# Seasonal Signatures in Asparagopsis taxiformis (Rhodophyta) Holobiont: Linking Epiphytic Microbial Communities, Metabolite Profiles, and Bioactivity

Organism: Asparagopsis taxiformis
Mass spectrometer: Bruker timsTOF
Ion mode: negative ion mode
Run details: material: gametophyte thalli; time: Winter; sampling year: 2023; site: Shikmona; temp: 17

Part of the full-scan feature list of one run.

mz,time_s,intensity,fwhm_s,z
286.8911,470,1.3e3,15,-
246.8985,473,1.8e3,70,-
388.1553,475,2.3e3,6,-
310.8776,475,1.2e3,13,-
352.8631,476,1.3e3,24,-
257.2124,480,2.0e3,43,-
367.1634,483,1.7e3,40,-
787.2901,484,2.8e3,5,-
789.2882,484,2.3e3,5,-
383.1743,484,1.4e3,11,-
419.1514,485,2.5e3,25,-
343.1706,488,2.4e3,5,-
327.2907,489,2.6e3,6,-
144.9650,489,1.5e3,26,-
430.2495,496,1.5e3,24,-
443.1417,501,2.5e3,54,-
433.3325,502,2.1e3,5,-
345.2837,502,1.7e3,26,-
174.8411,502,1.5e3,19,-
495.3490,503,1.6e3,11,-
118.9270,504,1.3e3,15,-
469.2381,505,1.8e3,74,-
134.9731,507,1.9e3,65,-
511.3289,507,1.6e3,19,-
639.3790,512,2.4e3,6,-
397.3331,512,1.8e3,5,-
433.3325,514,2.8e3,7,-
327.1797,514,1.4e3,31,-
403.2888,516,1.2e3,27,-
270.2525,517,1.2e3,7,-
329.2489,519,2.5e3,6,-
489.2689,519,1.7e3,72,-
521.2197,521,1.9e3,46,-
144.9647,526,1.6e3,78,-
297.2439,527,2.3e3,74,-
522.3822,527,2.2e3,13,-
365.2189,527,2.1e3,38,-
341.2704,529,2.5e3,6,-
534.3811,529,1.8e3,18,-
174.8411,529,1.5e3,41,-
428.3378,530,2.4e3,8,-
477.2800,530,1.3e3,13,-
465.2244,533,2.1e3,56,-
172.9580,533,1.9e3,64,-
411.2581,536,1.5e3,29,-
118.9265,536,1.3e3,25,-
682.3324,538,1.6e3,27,-
170.8452,538,1.5e3,71,-
556.3013,538,1.5e3,20,-
456.2702,538,1.4e3,25,-
332.2943,538,1.3e3,24,-
447.2382,540,2.5e3,62,-
468.2340,542,1.8e3,70,-
496.2823,544,2.7e3,30,-
411.1696,544,2.4e3,153,-
677.2795,544,1.8e3,35,-
425.1856,544,1.6e3,38,-
678.2782,544,1.5e3,20,-
241.0749,544,1.2e3,8,-
487.1931,545,1.6e3,79,-
174.8411,545,1.5e3,41,-
781.4675,545,1.5e3,26,-
815.5888,547,2.1e3,46,-
681.3212,547,2.1e3,34,-
947.3231,547,1.7e3,6,-
331.2663,547,1.6e3,14,-
349.2360,548,2.8e3,7,-
236.9163,548,2.6e3,45,-
154.9475,550,2.0e3,77,-
141.0167,550,1.4e3,12,-
236.1057,552,1.9e3,25,-
668.3172,552,1.7e3,40,-
783.5250,554,1.2e3,22,-
489.1901,557,1.7e3,78,-
679.2753,557,1.2e3,33,-
221.1548,559,2.1e3,156,-
590.3390,559,1.2e3,16,-
241.0747,559,1.1e3,7,-
843.3926,561,2.7e3,7,-
865.5671,563,1.7e3,18,-
455.2708,566,2.6e3,47,-
236.1060,566,1.4e3,34,-
720.3192,568,1.8e3,16,-
701.5247,568,1.6e3,9,-
612.2722,570,1.7e3,9,-
605.4774,572,1.7e3,32,-
734.3098,574,2.3e3,9,-
591.4628,574,1.7e3,26,-
555.2674,576,2.8e3,116,-
550.3872,576,1.2e3,9,-
653.4288,579,2.4e3,17,-
717.4735,579,2.3e3,46,-
669.6217,581,2.2e3,13,-
563.2488,583,1.5e3,13,-
917.4455,583,1.3e3,8,-
381.3741,587,2.4e3,28,-
556.2690,587,1.3e3,15,-
481.3025,589,2.4e3,112,-
448.2439,591,2.6e3,9,-
648.2488,591,2.6e3,8,-
